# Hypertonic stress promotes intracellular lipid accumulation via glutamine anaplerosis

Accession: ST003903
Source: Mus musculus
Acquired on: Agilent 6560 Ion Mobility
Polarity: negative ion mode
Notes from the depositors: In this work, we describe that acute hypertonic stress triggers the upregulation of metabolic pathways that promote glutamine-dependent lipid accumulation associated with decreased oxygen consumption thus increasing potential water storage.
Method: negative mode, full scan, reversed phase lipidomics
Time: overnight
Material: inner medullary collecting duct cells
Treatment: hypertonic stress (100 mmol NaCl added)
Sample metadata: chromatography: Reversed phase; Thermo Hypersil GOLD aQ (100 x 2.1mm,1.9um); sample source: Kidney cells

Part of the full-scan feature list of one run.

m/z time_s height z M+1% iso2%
355.0114 198 1.2e4 - - -
319.0012 199 1.2e4 - - -
447.0171 199 9.9e3 - - -
375.0026 199 9.7e3 - - -
381.0083 199 9.4e3 - - -
299.0000 199 9.0e3 - - -
263.0002 199 8.0e3 - - -
289.0037 199 7.9e3 - - -
244.9990 199 7.8e3 - - -
369.0041 201 1.1e4 - - -
403.0108 201 9.7e3 - - -
385.0096 201 9.4e3 - - -
236.9965 201 9.2e3 - - -
365.0110 201 8.8e3 - - -
265.1478 202 2.4e4 1 16 -
308.9997 202 1.4e4 - - -
569.0237 202 1.2e4 - - -
469.0185 202 1.1e4 - - -
421.0111 202 1.1e4 - - -
419.0112 202 1.0e4 - - -
353.0064 202 9.8e3 - - -
276.9952 202 9.6e3 - - -
264.9941 202 9.5e3 - - -
283.0009 202 9.2e3 - - -
349.0049 202 8.9e3 - - -
345.0067 202 8.5e3 - - -
294.9998 202 8.2e3 - - -
303.0018 202 7.8e3 - - -
357.0013 203 1.4e4 - - -
401.0086 203 1.2e4 - - -
465.0163 203 1.2e4 - - -
497.0199 203 1.1e4 - - -
583.0259 203 1.1e4 - - -
242.9898 203 1.1e4 - - -
331.0030 203 9.9e3 - - -
324.9991 203 9.7e3 - - -
377.0064 203 9.5e3 - - -
409.0065 203 9.0e3 - - -
429.0131 203 8.9e3 - - -
335.0027 203 8.9e3 - - -
241.0067 203 8.0e3 - - -
343.0010 203 7.8e3 - - -
361.0074 203 9.9e3 - - -
485.0147 203 9.9e3 - - -
427.0122 203 9.0e3 - - -
317.0020 203 9.0e3 - - -
305.0041 203 8.9e3 - - -
343.0047 203 8.1e3 - - -
503.0167 204 1.1e4 - - -
289.0067 204 9.4e3 - - -
321.0076 204 9.3e3 - - -
601.0273 205 1.2e4 - - -
437.0162 205 1.1e4 - - -
363.0066 205 9.9e3 - - -
274.9971 205 9.4e3 - - -
619.0312 205 8.7e3 - - -
284.9992 205 8.0e3 - - -
591.0277 206 9.3e3 - - -
339.0056 207 1.3e4 - - -
597.0257 207 1.2e4 - - -
547.0226 207 1.2e4 - - -
495.0180 207 1.1e4 - - -
453.0134 207 1.0e4 - - -
449.0129 207 1.0e4 - - -
595.0256 207 1.0e4 1 29 -
625.0319 207 9.5e3 - - -
539.0220 207 8.8e3 - - -
589.0271 207 8.8e3 - - -
519.0214 208 1.3e4 - - -
243.1599 208 1.2e4 - - -
473.0122 208 1.2e4 - - -
413.0109 208 1.2e4 - - -
399.0093 208 1.1e4 - - -
471.0133 208 1.1e4 - - -
587.0239 208 1.0e4 - - -
643.0323 208 1.0e4 - - -
397.0112 208 1.0e4 - - -
689.0373 208 1.0e4 - - -
301.0030 208 9.8e3 - - -
585.0252 208 9.5e3 - - -
613.0263 208 9.3e3 1 35 -
517.0187 208 9.3e3 - - -
407.0072 208 9.0e3 - - -
443.0160 208 8.6e3 - - -
483.0143 209 1.2e4 - - -
276.9932 209 1.1e4 - - -
709.0369 209 1.0e4 - - -
563.0236 209 1.0e4 - - -
389.0071 209 1.0e4 - - -
677.0335 209 1.0e4 - - -
665.0324 209 1.0e4 - - -
481.0167 209 9.9e3 - - -
617.0271 209 9.1e3 - - -
457.0135 209 9.0e3 - - -
743.0392 209 8.4e3 - - -
297.0001 209 7.9e3 - - -
593.0266 210 1.0e4 - - -
605.0281 210 9.9e3 - - -
533.0209 210 9.9e3 - - -
477.0170 210 9.7e3 - - -
